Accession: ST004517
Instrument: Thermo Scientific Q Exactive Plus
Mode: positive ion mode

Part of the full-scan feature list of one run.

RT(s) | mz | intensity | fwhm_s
667 | 726.9539 | 8.3e5 | 3
667 | 105.0696 | 8.1e5 | 4
667 | 570.9587 | 8.0e5 | 4
667 | 563.7460 | 7.9e5 | 4
667 | 658.3628 | 7.3e5 | 6
667 | 575.5567 | 7.2e5 | 3
667 | 585.9732 | 7.1e5 | 3
667 | 553.8431 | 7.0e5 | 3
667 | 568.9466 | 6.5e5 | 6
667 | 697.4293 | 6.4e5 | 3
667 | 555.5416 | 6.2e5 | 4
667 | 551.5356 | 5.8e5 | 4
667 | 558.1460 | 5.8e5 | 5
667 | 871.4994 | 5.7e5 | 3
667 | 563.5459 | 5.5e5 | 5
667 | 815.5651 | 5.5e5 | 3
667 | 119.0852 | 5.4e5 | 4
667 | 145.1008 | 5.1e5 | 3
667 | 582.5678 | 4.8e5 | 3
667 | 723.4478 | 4.7e5 | 3
667 | 708.4356 | 4.5e5 | 6
667 | 585.7724 | 2.2e6 | 4
667 | 290.2685 | 2.1e6 | 3
667 | 590.7711 | 1.7e6 | 4
667 | 570.5567 | 1.2e6 | 6
667 | 590.9721 | 1.2e6 | 4
667 | 695.3999 | 1.2e6 | 6
667 | 469.6110 | 1.2e6 | 5
667 | 590.5698 | 1.1e6 | 3
667 | 566.9507 | 1.0e6 | 4
667 | 572.3512 | 1.0e6 | 3
667 | 557.8489 | 9.7e5 | 4
667 | 572.1515 | 9.6e5 | 3
667 | 583.7596 | 9.6e5 | 4
667 | 560.3411 | 9.4e5 | 4
667 | 580.9563 | 8.8e5 | 3
667 | 556.9356 | 8.4e5 | 3
667 | 118.0649 | 8.3e5 | 6
667 | 556.7348 | 6.4e5 | 3
667 | 458.2603 | 6.1e5 | 4
667 | 584.3608 | 5.5e5 | 3
667 | 463.9358 | 5.4e5 | 5
667 | 577.7517 | 5.0e5 | 6
668 | 594.1761 | 4.2e6 | 3
668 | 594.3768 | 4.0e6 | 3
668 | 593.9754 | 2.4e6 | 4
668 | 594.5775 | 1.8e6 | 3
668 | 580.5547 | 1.6e6 | 3
668 | 579.3620 | 1.4e6 | 4
668 | 580.3543 | 1.4e6 | 3
668 | 583.9605 | 1.3e6 | 3
668 | 587.3655 | 1.3e6 | 4
668 | 579.5626 | 1.1e6 | 4
668 | 579.1616 | 1.0e6 | 5
668 | 577.3502 | 1.0e6 | 3
668 | 587.5663 | 9.6e5 | 4
668 | 594.7785 | 9.0e5 | 3
668 | 738.2116 | 6.8e5 | 3
668 | 584.1614 | 6.8e5 | 4
668 | 565.7416 | 6.4e5 | 3
668 | 594.3112 | 6.3e5 | 3
668 | 599.9775 | 6.3e5 | 3
668 | 577.5518 | 6.0e5 | 4
668 | 738.4611 | 5.5e5 | 3
669 | 528.3121 | 3.0e6 | 4
669 | 602.9813 | 2.7e6 | 4
669 | 603.1819 | 2.3e6 | 3
669 | 602.7805 | 2.1e6 | 3
669 | 603.3827 | 1.5e6 | 3
669 | 783.4514 | 1.2e6 | 5
669 | 589.3598 | 1.1e6 | 4
669 | 599.5759 | 1.0e6 | 4
669 | 516.9612 | 1.0e6 | 4
669 | 589.5605 | 9.8e5 | 4
669 | 588.1671 | 9.8e5 | 4
669 | 592.7655 | 9.5e5 | 3
669 | 522.6366 | 9.4e5 | 4
669 | 599.7767 | 9.0e5 | 4
669 | 588.3678 | 8.9e5 | 4
669 | 569.1062 | 8.4e5 | 3
669 | 511.2851 | 8.2e5 | 4
669 | 596.1709 | 8.0e5 | 4
669 | 587.9660 | 7.6e5 | 4
669 | 589.1587 | 7.0e5 | 4
669 | 599.3754 | 6.4e5 | 3
669 | 595.9700 | 6.4e5 | 4
669 | 586.3577 | 6.0e5 | 4
669 | 568.8554 | 5.9e5 | 4
669 | 746.4147 | 5.5e5 | 6
669 | 592.5644 | 5.3e5 | 3
669 | 589.7612 | 5.1e5 | 4
669 | 596.5725 | 4.7e5 | 3
670 | 898.5689 | 1.4e6 | 5
670 | 596.3716 | 9.2e5 | 3
670 | 586.1550 | 8.6e5 | 3
670 | 608.5822 | 8.1e5 | 3
670 | 592.9660 | 7.8e5 | 4
670 | 585.7533 | 6.3e5 | 3
670 | 588.5689 | 6.0e5 | 3
670 | 472.9356 | 5.3e5 | 4
670 | 574.5461 | 4.5e5 | 3
671 | 611.7865 | 2.2e6 | 3
671 | 611.9872 | 1.9e6 | 3
671 | 484.2862 | 1.4e6 | 4
671 | 611.5857 | 1.3e6 | 4
671 | 612.1881 | 1.2e6 | 3
671 | 537.3122 | 1.0e6 | 4
671 | 596.9723 | 1.0e6 | 5
671 | 597.1728 | 8.7e5 | 3
671 | 598.1650 | 8.3e5 | 3
671 | 608.3810 | 8.3e5 | 4
671 | 357.2784 | 7.8e5 | 3
671 | 596.7716 | 7.6e5 | 5
671 | 594.9601 | 6.5e5 | 3
671 | 604.9761 | 6.1e5 | 4
671 | 605.1767 | 6.0e5 | 3
671 | 601.5705 | 6.0e5 | 3
671 | 580.1129 | 5.8e5 | 3
671 | 601.7713 | 5.8e5 | 3
671 | 597.9642 | 5.6e5 | 3
671 | 608.1803 | 5.4e5 | 4
671 | 579.8620 | 5.3e5 | 4
671 | 601.3695 | 5.2e5 | 4
671 | 478.6107 | 4.9e5 | 5
671 | 407.2786 | 3.5e6 | 3
671 | 542.9876 | 3.1e6 | 4
671 | 620.5917 | 1.8e6 | 3
671 | 620.7923 | 1.8e6 | 3
671 | 620.3912 | 1.3e6 | 3
671 | 531.6366 | 1.1e6 | 4
671 | 620.9934 | 9.9e5 | 3
671 | 606.9703 | 8.9e5 | 4
671 | 525.9612 | 8.5e5 | 4
671 | 605.5768 | 7.3e5 | 4
671 | 617.1867 | 6.9e5 | 3
671 | 607.1711 | 6.8e5 | 2
671 | 617.3875 | 6.5e5 | 3
671 | 603.5641 | 6.4e5 | 2
671 | 805.4645 | 6.3e5 | 4
671 | 610.3756 | 6.2e5 | 4
671 | 610.5765 | 6.0e5 | 2
671 | 613.7811 | 5.9e5 | 3
671 | 613.9818 | 5.8e5 | 3
671 | 312.2165 | 5.4e5 | 3
671 | 606.7692 | 5.4e5 | 5
671 | 603.3624 | 5.0e5 | 2
671 | 616.9855 | 4.8e5 | 3
672 | 506.2774 | 2.1e6 | 3
672 | 629.3971 | 1.7e6 | 3
672 | 498.9616 | 1.5e6 | 4
672 | 629.5977 | 1.3e6 | 4
672 | 629.1963 | 1.1e6 | 4
672 | 629.7984 | 1.1e6 | 3
672 | 605.7772 | 9.9e5 | 4
672 | 453.2299 | 9.1e5 | 3
672 | 527.6702 | 7.4e5 | 4
672 | 527.5032 | 7.3e5 | 3
672 | 647.3062 | 7.2e5 | 4
672 | 605.9782 | 7.2e5 | 4
672 | 615.7760 | 7.0e5 | 3
672 | 487.6108 | 7.0e5 | 4
672 | 626.1925 | 6.9e5 | 3
672 | 493.2866 | 6.7e5 | 5
672 | 625.9916 | 6.6e5 | 4
672 | 615.9764 | 6.6e5 | 4
672 | 622.5866 | 5.5e5 | 4
672 | 612.3688 | 5.5e5 | 3
672 | 591.1193 | 5.4e5 | 4
672 | 618.9800 | 4.8e5 | 2
672 | 474.2713 | 4.5e5 | 6
672 | 625.7905 | 4.5e5 | 3
673 | 557.6634 | 3.2e6 | 3
673 | 638.2024 | 1.2e6 | 3
673 | 551.9875 | 1.1e6 | 3
673 | 534.8409 | 9.9e5 | 3
673 | 546.3121 | 9.6e5 | 4
673 | 614.5828 | 8.4e5 | 4
673 | 540.6366 | 8.2e5 | 4
673 | 614.7837 | 6.7e5 | 4
673 | 624.5811 | 6.1e5 | 3
673 | 614.3817 | 5.7e5 | 4
673 | 602.3745 | 5.1e5 | 4
673 | 624.7818 | 4.5e5 | 3
674 | 542.1785 | 1.2e6 | 3
674 | 638.4032 | 8.9e5 | 3
674 | 638.0015 | 7.5e5 | 3
674 | 623.3879 | 6.3e5 | 4
674 | 634.7967 | 5.1e5 | 3
674 | 623.5888 | 5.0e5 | 3
674 | 633.3860 | 4.9e5 | 3
674 | 517.8144 | 4.9e5 | 3
675 | 572.3383 | 3.0e6 | 4
675 | 469.3516 | 2.1e6 | 3
675 | 513.6369 | 1.6e6 | 4
675 | 647.2081 | 1.1e6 | 3
675 | 647.0073 | 1.1e6 | 3
675 | 566.6633 | 9.7e5 | 4
675 | 549.3487 | 9.4e5 | 2
675 | 560.9877 | 8.7e5 | 4
675 | 632.1932 | 8.0e5 | 3
675 | 555.3111 | 7.9e5 | 4
675 | 542.0108 | 7.7e5 | 4
675 | 632.3943 | 6.2e5 | 3
675 | 507.9618 | 6.1e5 | 6
675 | 502.2861 | 5.9e5 | 4
675 | 646.8062 | 5.8e5 | 3
675 | 218.1538 | 5.8e5 | 5
675 | 613.1326 | 5.5e5 | 3
675 | 643.6023 | 4.8e5 | 3
675 | 631.9927 | 4.8e5 | 6
675 | 525.1518 | 4.8e5 | 3
675 | 488.9464 | 4.5e5 | 6
675 | 549.5160 | 1.1e6 | 4
675 | 401.2305 | 9.8e5 | 6
675 | 655.8131 | 8.4e5 | 3
675 | 535.3268 | 5.4e5 | 4
675 | 532.6571 | 5.4e5 | 3
675 | 640.9983 | 5.3e5 | 3
675 | 546.6785 | 5.1e5 | 3
675 | 655.6116 | 4.6e5 | 3
676 | 587.0139 | 3.1e6 | 3
676 | 442.3368 | 2.3e6 | 10
676 | 528.3122 | 1.8e6 | 3
676 | 564.1917 | 1.5e6 | 4
676 | 564.3591 | 1.4e6 | 3
676 | 556.8541 | 1.4e6 | 3
676 | 557.0215 | 1.3e6 | 3
676 | 575.6632 | 1.1e6 | 3
676 | 581.3382 | 1.1e6 | 3
676 | 664.6179 | 7.9e5 | 3
676 | 569.9876 | 7.9e5 | 4
676 | 564.0244 | 7.8e5 | 2
676 | 522.6373 | 7.2e5 | 4
676 | 556.6867 | 7.1e5 | 3
676 | 561.5212 | 6.0e5 | 2
676 | 516.9614 | 5.8e5 | 5
676 | 673.6237 | 5.5e5 | 3
676 | 503.6218 | 5.1e5 | 6
676 | 542.6643 | 4.9e5 | 3
676 | 650.0041 | 4.8e5 | 3
676 | 649.8035 | 4.6e5 | 3
677 | 571.5293 | 1.6e6 | 3
677 | 408.3102 | 1.4e6 | 3
677 | 571.6967 | 1.2e6 | 2
677 | 425.3101 | 1.1e6 | 9
677 | 571.8646 | 8.1e5 | 2
677 | 424.3050 | 7.2e5 | 3
677 | 571.3622 | 7.0e5 | 2
677 | 568.8589 | 6.9e5 | 2
677 | 557.5073 | 6.3e5 | 2
677 | 550.0018 | 6.3e5 | 3
677 | 371.2575 | 6.3e5 | 4
677 | 555.6777 | 4.4e5 | 3
677 | 557.3388 | 4.4e5 | 3
678 | 601.6892 | 2.6e6 | 3
678 | 578.8672 | 1.5e6 | 3
678 | 542.9873 | 1.5e6 | 5
678 | 579.0344 | 1.3e6 | 3
678 | 590.3382 | 1.0e6 | 3
678 | 596.0138 | 9.1e5 | 3
678 | 578.6996 | 7.4e5 | 3
678 | 531.6371 | 7.2e5 | 5
678 | 584.6628 | 6.6e5 | 4
678 | 537.3123 | 6.4e5 | 3
678 | 564.6766 | 5.1e5 | 3
678 | 559.1839 | 4.5e5 | 3
678 | 576.1954 | 4.5e5 | 4
678 | 567.5156 | 4.5e5 | 4
679 | 348.2741 | 2.2e6 | 4
679 | 593.5425 | 1.2e6 | 3
679 | 586.2049 | 1.2e6 | 3
679 | 586.0377 | 9.5e5 | 3
679 | 295.2266 | 8.6e5 | 4
679 | 593.3752 | 6.9e5 | 3
679 | 518.2971 | 6.4e5 | 5
679 | 616.3644 | 2.6e6 | 4
679 | 557.6632 | 1.6e6 | 4
679 | 601.0475 | 1.4e6 | 3
679 | 600.8804 | 1.2e6 | 3
679 | 610.6895 | 9.3e5 | 4
679 | 551.9883 | 8.0e5 | 3
679 | 353.2296 | 7.9e5 | 4
679 | 546.3123 | 7.5e5 | 4
679 | 605.0139 | 7.3e5 | 4
679 | 403.1020 | 7.1e5 | 3
679 | 599.3367 | 6.8e5 | 8
679 | 195.1378 | 6.7e5 | 5
679 | 532.9725 | 6.2e5 | 6
679 | 558.3316 | 6.2e5 | 4
679 | 590.7043 | 5.7e5 | 3
679 | 598.2099 | 5.3e5 | 3
679 | 540.9715 | 4.9e5 | 4
680 | 631.0402 | 2.6e6 | 3
680 | 608.3854 | 1.1e6 | 3
680 | 615.5561 | 1.1e6 | 3
680 | 608.2182 | 1.1e6 | 3
680 | 625.3647 | 1.0e6 | 3
680 | 426.3214 | 8.1e5 | 3
680 | 573.0070 | 7.0e5 | 4
680 | 614.0141 | 6.8e5 | 3
680 | 619.6895 | 6.5e5 | 4
680 | 605.5473 | 4.6e5 | 3
680 | 612.8855 | 4.4e5 | 3
681 | 645.7155 | 2.3e6 | 4
681 | 405.2631 | 1.0e6 | 4
681 | 622.8939 | 7.9e5 | 3
681 | 547.6478 | 7.2e5 | 6
681 | 615.3895 | 6.8e5 | 4
682 | 637.7358 | 7.8e5 | 2
682 | 640.0403 | 7.4e5 | 4
682 | 634.3646 | 6.8e5 | 3
682 | 562.3231 | 6.7e5 | 10
682 | 630.2312 | 6.6e5 | 3
682 | 628.6894 | 6.5e5 | 3
682 | 637.5687 | 6.2e5 | 3
683 | 660.3904 | 2.0e6 | 3
683 | 368.2640 | 8.6e5 | 8
683 | 654.7157 | 7.2e5 | 4
683 | 649.0401 | 6.0e5 | 3
683 | 652.4119 | 5.7e5 | 4
683 | 246.1611 | 5.6e5 | 3
683 | 418.1889 | 5.1e5 | 4
683 | 643.6986 | 4.8e5 | 6
683 | 675.0662 | 1.9e6 | 4
683 | 576.9987 | 7.7e5 | 5
683 | 580.6555 | 7.6e5 | 6
683 | 669.3903 | 6.9e5 | 4
683 | 568.0759 | 5.5e5 | 5
683 | 663.7152 | 5.4e5 | 3
684 | 689.7416 | 2.1e6 | 4
684 | 586.9438 | 8.1e5 | 3
684 | 591.6737 | 7.8e5 | 9
684 | 684.0661 | 6.3e5 | 4
684 | 650.3747 | 6.1e5 | 8
684 | 678.3904 | 5.6e5 | 2
684 | 593.0895 | 5.3e5 | 2
684 | 478.0397 | 4.6e5 | 3
684 | 672.7152 | 4.5e5 | 2
685 | 469.1099 | 3.3e6 | 4
685 | 704.4171 | 1.7e6 | 4
685 | 607.3119 | 1.4e6 | 4
685 | 237.0755 | 9.7e5 | 5
685 | 665.0507 | 6.2e5 | 7
685 | 698.7414 | 5.6e5 | 2
685 | 304.1598 | 5.6e5 | 4
685 | 385.0907 | 5.1e5 | 4
686 | 544.0789 | 1.9e6 | 3
686 | 719.0924 | 1.2e6 | 4
686 | 355.2629 | 9.4e5 | 3
686 | 606.3492 | 9.2e5 | 4
686 | 621.0245 | 7.1e5 | 8
686 | 679.7258 | 6.9e5 | 6
686 | 531.3091 | 6.5e5 | 6
686 | 488.7954 | 5.9e5 | 3
686 | 544.5803 | 5.2e5 | 6
686 | 526.8014 | 4.9e5 | 6
686 | 624.6826 | 4.8e5 | 6
687 | 259.0964 | 2.7e6 | 4
687 | 555.0856 | 1.7e6 | 6
687 | 554.8348 | 1.7e6 | 6
687 | 733.7680 | 8.9e5 | 4
687 | 359.1123 | 7.5e5 | 2
687 | 500.0531 | 7.5e5 | 3
687 | 635.6999 | 7.1e5 | 8
687 | 499.8023 | 6.9e5 | 3
687 | 538.0589 | 5.9e5 | 6
687 | 550.8290 | 5.3e5 | 6
687 | 694.4013 | 5.2e5 | 6
687 | 398.3414 | 4.3e6 | 3
687 | 577.0984 | 2.1e6 | 6
687 | 566.0920 | 2.0e6 | 6
687 | 565.8411 | 1.9e6 | 6
687 | 576.8477 | 1.7e6 | 6
687 | 511.0594 | 1.0e6 | 3
687 | 510.8087 | 9.6e5 | 3
687 | 258.1611 | 7.7e5 | 4
687 | 549.0654 | 7.6e5 | 6
687 | 748.4435 | 7.6e5 | 3
687 | 566.5937 | 6.5e5 | 6
687 | 548.8142 | 5.9e5 | 6
687 | 561.5846 | 5.3e5 | 6
687 | 709.0767 | 5.2e5 | 6
688 | 588.1048 | 2.5e6 | 6
688 | 587.8540 | 1.7e6 | 6
688 | 532.8214 | 1.2e6 | 7
688 | 521.8153 | 1.2e6 | 3
688 | 533.0722 | 1.2e6 | 7
688 | 522.0659 | 1.2e6 | 4
688 | 564.3289 | 6.4e5 | 6
688 | 564.0779 | 6.2e5 | 6
688 | 583.8487 | 6.2e5 | 6
688 | 560.0720 | 6.1e5 | 6
688 | 579.5918 | 6.0e5 | 5
688 | 588.6064 | 6.0e5 | 6
688 | 575.3357 | 6.0e5 | 6
688 | 763.1183 | 5.8e5 | 4
688 | 572.5912 | 5.4e5 | 6
688 | 528.8162 | 5.0e5 | 3
688 | 517.8100 | 4.9e5 | 6
688 | 575.0846 | 4.8e5 | 6
